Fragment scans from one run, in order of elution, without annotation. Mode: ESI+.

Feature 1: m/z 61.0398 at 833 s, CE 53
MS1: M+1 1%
61.0401(100)
61.0845(1)

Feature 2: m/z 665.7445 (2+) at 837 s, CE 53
91.9515(26)
104.1073(100)
112.5386(15)
167.0732(20)
180.1304(16)
189.5155(16)
221.0201(100)
248.0200(17)
280.0930(34)
307.5614(15)
348.6426(14)
423.2703(16)
537.1984(80)
604.5153(18)
794.2961(58)

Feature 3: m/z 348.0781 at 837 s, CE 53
54.4645(93)
54.8233(78)
106.2432(92)
140.2673(91)
152.2519(92)
295.0378(100)

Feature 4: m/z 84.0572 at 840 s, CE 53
56.0500(100)
59.0000(21)
63.0554(23)

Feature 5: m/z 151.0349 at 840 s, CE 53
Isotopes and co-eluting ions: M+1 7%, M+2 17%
51.0231(95)
58.6129(81)
62.2436(82)
71.1283(94)
71.5586(85)
115.1214(100)
123.3354(95)

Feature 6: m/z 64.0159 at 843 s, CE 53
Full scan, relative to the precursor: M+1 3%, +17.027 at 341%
54.2507(75)
56.9055(70)
58.6606(78)
64.0184(100)

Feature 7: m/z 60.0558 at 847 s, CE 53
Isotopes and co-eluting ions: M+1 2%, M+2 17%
60.0561(100)
60.0812(18)

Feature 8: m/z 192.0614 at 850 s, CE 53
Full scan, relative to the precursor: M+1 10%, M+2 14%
68.9824(31)
82.0141(8)
82.8979(4)
86.9930(59)
96.1020(4)
100.0247(59)
105.0036(82)
110.0086(6)
118.0349(24)
123.0142(14)
128.0196(100)
146.0303(27)
151.0358(20)
169.0461(6)

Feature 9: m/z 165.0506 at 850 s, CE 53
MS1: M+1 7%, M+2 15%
58.2084(56)
59.7292(48)
83.0090(51)
110.9354(58)
119.0191(100)

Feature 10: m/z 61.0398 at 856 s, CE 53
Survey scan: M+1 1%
61.0401(100)

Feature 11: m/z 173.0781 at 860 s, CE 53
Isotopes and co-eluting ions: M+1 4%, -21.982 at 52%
53.6392(20)
75.5157(25)
77.6055(24)
86.0965(100)
123.0394(26)

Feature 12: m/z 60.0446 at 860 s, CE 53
60.0561(100)
60.0812(15)

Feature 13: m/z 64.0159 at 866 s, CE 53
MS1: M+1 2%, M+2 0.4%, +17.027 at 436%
57.2079(78)
57.3254(75)
58.2253(69)
58.7719(76)
64.0187(100)

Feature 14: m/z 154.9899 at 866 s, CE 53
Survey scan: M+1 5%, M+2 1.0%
51.5775(56)
91.9497(100)
100.1973(66)
105.6475(71)
107.5767(69)
112.3488(67)

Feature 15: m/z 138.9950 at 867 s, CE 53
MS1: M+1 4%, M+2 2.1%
73.9113(65)
74.9986(60)
86.9083(63)
92.1104(100)
95.0596(68)
135.8429(72)

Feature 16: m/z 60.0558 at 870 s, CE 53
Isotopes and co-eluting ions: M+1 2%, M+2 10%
60.0561(100)
60.0812(17)

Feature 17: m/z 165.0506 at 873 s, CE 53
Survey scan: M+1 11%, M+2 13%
50.0244(22)
100.0245(45)
101.0256(63)
119.0195(100)
119.0362(28)
120.9662(26)
142.0351(45)
145.1439(27)
158.2034(24)

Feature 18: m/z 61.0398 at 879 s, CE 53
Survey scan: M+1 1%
50.2408(1)
61.0401(100)

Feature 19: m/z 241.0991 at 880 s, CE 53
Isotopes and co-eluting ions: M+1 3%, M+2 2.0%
50.9313(10)
62.0002(12)
127.0126(87)
128.0160(100)
241.1014(25)

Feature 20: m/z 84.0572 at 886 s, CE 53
51.0545(14)
55.9221(16)
56.0499(100)

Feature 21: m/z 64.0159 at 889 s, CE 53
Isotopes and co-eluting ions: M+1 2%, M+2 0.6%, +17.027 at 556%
50.5101(35)
64.0186(100)

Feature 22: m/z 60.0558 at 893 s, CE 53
60.0448(14)
60.0561(100)
60.0812(19)

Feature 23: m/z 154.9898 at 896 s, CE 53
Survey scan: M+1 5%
53.3282(66)
59.4574(62)
77.7214(74)
81.8096(71)
114.0665(100)

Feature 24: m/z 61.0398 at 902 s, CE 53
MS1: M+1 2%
61.0401(100)
61.0845(2)

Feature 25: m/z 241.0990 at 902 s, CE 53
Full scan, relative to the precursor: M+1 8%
127.0127(71)
128.0159(100)
130.0736(20)
182.0629(17)
192.0488(16)
219.8168(13)
228.2373(17)
241.0996(36)

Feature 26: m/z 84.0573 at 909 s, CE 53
56.0501(100)
62.7060(23)
69.3559(23)

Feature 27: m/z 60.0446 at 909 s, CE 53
60.0448(14)
60.0561(100)
60.0812(17)

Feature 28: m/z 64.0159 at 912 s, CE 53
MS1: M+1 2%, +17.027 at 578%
55.9947(99)
60.7498(85)
61.0844(83)
61.1778(82)
62.1126(100)

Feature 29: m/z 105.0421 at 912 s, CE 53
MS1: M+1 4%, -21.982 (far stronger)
59.0689(67)
60.0813(61)
61.0845(100)
64.0159(68)
85.0994(52)
91.9494(63)

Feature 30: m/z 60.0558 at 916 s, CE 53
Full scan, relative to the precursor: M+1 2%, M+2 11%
60.0448(15)
60.0561(100)
60.0812(18)

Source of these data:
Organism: Rattus norvegicus
Acquired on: Thermo Q Exactive Orbitrap
Sample: health: control (group housed); treatment: vehicle (saline); time: 3 weeks treatment; material: serum; group: Control; chromatography: HILIC; SeQuant ZIC-HILIC (150 x 2.1mm,5um)
Title: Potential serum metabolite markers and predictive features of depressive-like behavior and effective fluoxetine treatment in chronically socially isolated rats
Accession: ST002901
